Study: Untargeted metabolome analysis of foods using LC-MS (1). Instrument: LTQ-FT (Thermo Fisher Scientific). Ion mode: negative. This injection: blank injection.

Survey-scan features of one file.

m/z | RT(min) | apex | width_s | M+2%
690.541 | 49.08 | 1.9e3 | 36 | -
613.818 | 49.08 | 1.9e3 | 31 | -
552.435 | 49.08 | 1.4e3 | 30 | -
424.953 | 49.08 | 1.2e3 | 36 | -
1381.047 | 49.08 | 9.6e2 | 29 | -
502.217 | 49.08 | 7.5e2 | 36 | -
789.159 | 49.16 | 1.2e3 | 20 | -
394.590 | 49.16 | 8.0e2 | 29 | -
424.942 | 49.16 | 8.0e2 | 18 | -
552.456 | 49.22 | 1.3e3 | 103 | -
424.968 | 49.22 | 1.1e3 | 23 | -
394.600 | 49.27 | 7.4e2 | 17 | -
690.573 | 49.36 | 1.6e3 | 28 | -
690.541 | 49.46 | 1.9e3 | 9 | -
613.816 | 49.46 | 1.7e3 | 9 | -
552.436 | 49.46 | 1.2e3 | 12 | -
424.956 | 49.46 | 9.2e2 | 45 | -
219.846 | 49.50 | 9.5e2 | 33 | -
789.226 | 49.60 | 1.2e3 | 16 | -
613.846 | 49.64 | 1.5e3 | 16 | -
552.463 | 49.64 | 9.1e2 | 16 | -
424.972 | 49.64 | 8.6e2 | 28 | -
690.590 | 49.68 | 1.4e3 | 19 | -
613.859 | 49.68 | 1.4e3 | 11 | -
690.544 | 49.73 | 1.5e3 | 24 | -
394.606 | 49.77 | 1.0e3 | 20 | -
920.722 | 49.77 | 8.0e2 | 49 | -
613.824 | 49.82 | 1.8e3 | 15 | -
552.442 | 49.82 | 1.2e3 | 21 | -
424.960 | 49.82 | 1.1e3 | 24 | -
863.566 | 49.87 | 1.0e3 | 197 | -
552.456 | 49.93 | 1.2e3 | 23 | -
394.610 | 49.93 | 9.0e2 | 70 | -
424.965 | 49.93 | 8.7e2 | 31 | -
219.845 | 49.99 | 1.1e3 | 90 | -
424.973 | 50.05 | 8.3e2 | 23 | -
1104.886 | 50.05 | 7.9e2 | 31 | -
502.238 | 50.05 | 7.3e2 | 25 | -
613.853 | 50.11 | 1.3e3 | 25 | -
613.807 | 50.24 | 1.0e3 | 40 | -
552.462 | 50.24 | 9.3e2 | 31 | -
394.616 | 50.24 | 8.7e2 | 28 | -
690.541 | 50.34 | 1.7e3 | 14 | -
613.817 | 50.34 | 1.6e3 | 17 | -
552.434 | 50.34 | 1.1e3 | 17 | -
1381.050 | 50.34 | 9.3e2 | 21 | -
394.599 | 50.34 | 9.2e2 | 21 | -
424.952 | 50.39 | 8.5e2 | 18 | -
613.797 | 50.44 | 1.6e3 | 18 | -
690.516 | 50.44 | 1.6e3 | 28 | -
690.525 | 50.50 | 1.7e3 | 27 | -
789.164 | 50.50 | 1.2e3 | 19 | -
394.588 | 50.50 | 8.5e2 | 25 | -
690.569 | 50.66 | 1.8e3 | 39 | -
221.842 | 50.66 | 9.0e2 | 137 | -
394.607 | 50.71 | 1.0e3 | 23 | -
424.961 | 50.71 | 1.0e3 | 23 | -
920.730 | 50.71 | 7.8e2 | 16 | -
1104.870 | 50.71 | 7.6e2 | 19 | -
613.827 | 50.75 | 2.0e3 | 22 | -
690.553 | 50.75 | 2.0e3 | 22 | -
789.200 | 50.75 | 1.4e3 | 22 | -
552.445 | 50.75 | 1.3e3 | 22 | -
460.374 | 50.75 | 8.0e2 | 40 | -
502.224 | 50.75 | 7.4e2 | 25 | -
690.582 | 50.86 | 1.9e3 | 19 | -
394.622 | 50.86 | 9.3e2 | 23 | -
277.148 | 50.92 | 1.5e3 | 30 | -
789.173 | 51.04 | 1.5e3 | 34 | -
552.428 | 51.04 | 1.2e3 | 14 | -
424.945 | 51.04 | 9.5e2 | 24 | -
1104.829 | 51.04 | 7.6e2 | 27 | -
920.697 | 51.04 | 7.3e2 | 27 | -
690.527 | 51.09 | 1.9e3 | 25 | -
613.803 | 51.09 | 1.8e3 | 28 | -
552.422 | 51.15 | 1.2e3 | 25 | -
424.941 | 51.15 | 1.0e3 | 31 | -
275.132 | 51.21 | 1.3e3 | 31 | -
394.588 | 51.21 | 1.0e3 | 24 | -
789.195 | 51.32 | 1.5e3 | 51 | -
613.816 | 51.38 | 1.3e3 | 16 | -
552.430 | 51.38 | 1.0e3 | 13 | -
552.439 | 51.43 | 1.4e3 | 83 | -
302.985 | 51.49 | 1.3e3 | 19 | -
394.604 | 51.49 | 1.2e3 | 54 | -
219.846 | 51.49 | 1.1e3 | 109 | -
233.122 | 51.49 | 1.0e3 | 40 | -
284.974 | 51.54 | 7.3e2 | 16 | -
613.833 | 51.65 | 1.8e3 | 40 | -
1381.067 | 51.65 | 1.2e3 | 57 | -
690.582 | 51.75 | 9.0e2 | 12 | -
394.619 | 51.75 | 8.4e2 | 35 | -
690.565 | 51.80 | 2.0e3 | 19 | -
789.215 | 51.80 | 1.4e3 | 19 | -
424.970 | 51.80 | 8.9e2 | 35 | -
920.745 | 51.80 | 8.2e2 | 34 | -
233.122 | 51.90 | 1.3e3 | 43 | -
613.824 | 52.02 | 2.0e3 | 73 | -
424.956 | 52.02 | 1.1e3 | 22 | -
221.843 | 52.02 | 8.9e2 | 84 | -
